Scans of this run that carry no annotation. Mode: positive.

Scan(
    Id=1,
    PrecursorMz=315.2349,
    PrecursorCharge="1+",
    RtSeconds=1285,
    ions={314.020: 1, 314.081: 14, 314.220: 1, 315.019: 10, 315.082: 100}
)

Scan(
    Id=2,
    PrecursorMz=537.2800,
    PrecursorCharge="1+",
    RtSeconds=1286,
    ions={435.252: 1, 436.256: 4, 437.260: 6, 448.220: 2, 449.223: 4, 465.292: 2, 508.236: 3, 508.279: 3, 509.281: 21, 537.277: 100}
)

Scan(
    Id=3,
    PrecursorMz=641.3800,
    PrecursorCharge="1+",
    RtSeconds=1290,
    ions={423.245: 34, 466.234: 26, 467.234: 55, 505.265: 52, 509.282: 53, 537.277: 96, 539.273: 33, 553.291: 36, 554.298: 100, 581.287: 40}
)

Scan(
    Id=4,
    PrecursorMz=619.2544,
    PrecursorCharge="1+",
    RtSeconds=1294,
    ions={484.226: 34, 499.213: 40, 500.220: 44, 504.264: 24, 515.250: 31, 517.237: 34, 527.221: 72, 543.239: 37, 559.251: 100, 560.259: 48}
)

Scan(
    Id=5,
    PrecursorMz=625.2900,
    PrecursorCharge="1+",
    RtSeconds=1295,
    ions={501.220: 11, 505.252: 12, 537.279: 21, 546.272: 11, 547.261: 100, 565.275: 9, 566.279: 12, 575.255: 36, 607.283: 17, 625.294: 18}
)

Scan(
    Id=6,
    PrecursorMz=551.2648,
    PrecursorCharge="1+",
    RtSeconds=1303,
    ions={475.252: 60, 476.259: 17, 477.242: 28, 478.235: 82, 479.253: 21, 501.243: 45, 507.290: 100, 508.279: 36, 533.273: 76, 534.276: 31}
)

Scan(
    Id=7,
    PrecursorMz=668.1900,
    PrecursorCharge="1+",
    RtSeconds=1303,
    ions={508.151: 18, 521.157: 16, 522.145: 55, 523.147: 28, 535.155: 29, 536.144: 38, 548.163: 62, 549.155: 55, 608.191: 100, 609.193: 63}
)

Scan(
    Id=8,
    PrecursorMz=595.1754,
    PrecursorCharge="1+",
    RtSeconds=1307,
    ions={466.121: 10, 467.128: 16, 481.144: 12, 494.156: 79, 495.156: 100, 496.164: 23, 550.179: 39, 567.162: 19, 568.189: 42, 581.162: 9}
)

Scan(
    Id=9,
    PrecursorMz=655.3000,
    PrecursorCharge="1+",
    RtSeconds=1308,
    ions={236.148: 46, 480.244: 36, 481.250: 73, 509.281: 56, 539.255: 34, 553.272: 95, 563.273: 33, 567.305: 68, 568.312: 100, 595.303: 58}
)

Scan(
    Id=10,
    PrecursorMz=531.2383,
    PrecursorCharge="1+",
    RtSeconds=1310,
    ions={443.224: 1, 444.230: 3, 458.247: 16, 459.252: 10, 460.258: 2, 485.233: 2, 487.250: 2, 503.246: 3, 504.247: 2, 531.239: 100}
)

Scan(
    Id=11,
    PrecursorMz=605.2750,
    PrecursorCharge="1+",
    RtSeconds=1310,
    ions={473.242: 8, 485.245: 7, 487.249: 41, 503.255: 7, 517.274: 6, 545.187: 11, 545.271: 100, 546.278: 25, 573.250: 14}
)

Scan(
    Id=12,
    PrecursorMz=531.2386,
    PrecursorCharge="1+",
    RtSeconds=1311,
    ions={443.224: 2, 444.231: 3, 458.247: 17, 459.258: 9, 460.258: 2, 473.233: 5, 487.249: 2, 503.250: 4, 517.222: 2, 531.239: 100}
)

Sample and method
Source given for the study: environmental samples
Acquired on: Q Exactive
Preparation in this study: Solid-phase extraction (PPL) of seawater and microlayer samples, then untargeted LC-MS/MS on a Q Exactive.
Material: total organic matter
Setting: seaspray mesocosm
Extract: solid-phase extraction (PPL)
Title: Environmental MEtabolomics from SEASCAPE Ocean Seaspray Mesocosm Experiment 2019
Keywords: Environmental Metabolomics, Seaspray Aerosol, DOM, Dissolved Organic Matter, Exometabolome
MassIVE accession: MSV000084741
